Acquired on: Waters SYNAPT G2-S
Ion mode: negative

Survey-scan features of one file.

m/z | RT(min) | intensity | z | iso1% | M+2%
119.050 | 5.23 | 6.7e2 | - | - | -
360.112 | 5.23 | 6.6e2 | - | - | -
289.165 | 5.23 | 4.6e2 | - | - | -
245.860 | 5.23 | 4.0e2 | - | - | -
481.141 | 5.23 | 3.6e2 | - | - | -
503.122 | 5.24 | 1.7e3 | 1 | 29 | -
240.124 | 5.24 | 1.3e3 | - | - | -
193.035 | 5.24 | 1.0e3 | - | - | -
116.928 | 5.24 | 9.3e2 | - | - | -
323.078 | 5.24 | 6.7e2 | - | - | -
305.064 | 5.24 | 5.3e2 | - | - | -
513.131 | 5.24 | 4.7e2 | - | - | -
527.046 | 5.24 | 4.6e2 | - | - | -
157.123 | 5.24 | 3.9e2 | - | - | -
483.179 | 5.26 | 3.3e3 | 1 | 47 | -
199.007 | 5.26 | 3.2e3 | - | - | -
448.220 | 5.26 | 2.2e3 | 1 | 23 | -
199.098 | 5.26 | 2.2e3 | 1 | 17 | -
361.188 | 5.26 | 2.1e3 | - | - | -
451.160 | 5.26 | 1.8e3 | 1 | 30 | -
295.156 | 5.26 | 5.8e2 | - | - | -
243.159 | 5.26 | 4.2e2 | - | - | -
200.130 | 5.28 | 9.3e2 | - | - | -
550.166 | 5.28 | 5.8e2 | - | - | -
271.117 | 5.28 | 4.9e2 | - | - | -
357.156 | 5.28 | 4.4e2 | - | - | -
320.154 | 5.30 | 1.2e3 | - | - | -
475.090 | 5.30 | 8.3e2 | - | - | -
443.193 | 5.30 | 7.0e2 | - | - | -
271.166 | 5.30 | 6.8e2 | - | - | -
157.086 | 5.30 | 6.4e2 | - | - | -
395.172 | 5.30 | 4.7e2 | - | - | -
242.997 | 5.30 | 4.1e2 | - | - | -
211.134 | 5.30 | 3.4e2 | - | - | -
389.183 | 5.30 | 3.3e2 | - | - | -
391.198 | 5.31 | 2.6e3 | 1 | 15 | -
221.842 | 5.31 | 9.1e2 | - | - | -
186.929 | 5.31 | 6.4e2 | - | - | -
278.141 | 5.31 | 4.9e2 | - | - | -
336.017 | 5.31 | 4.6e2 | - | - | -
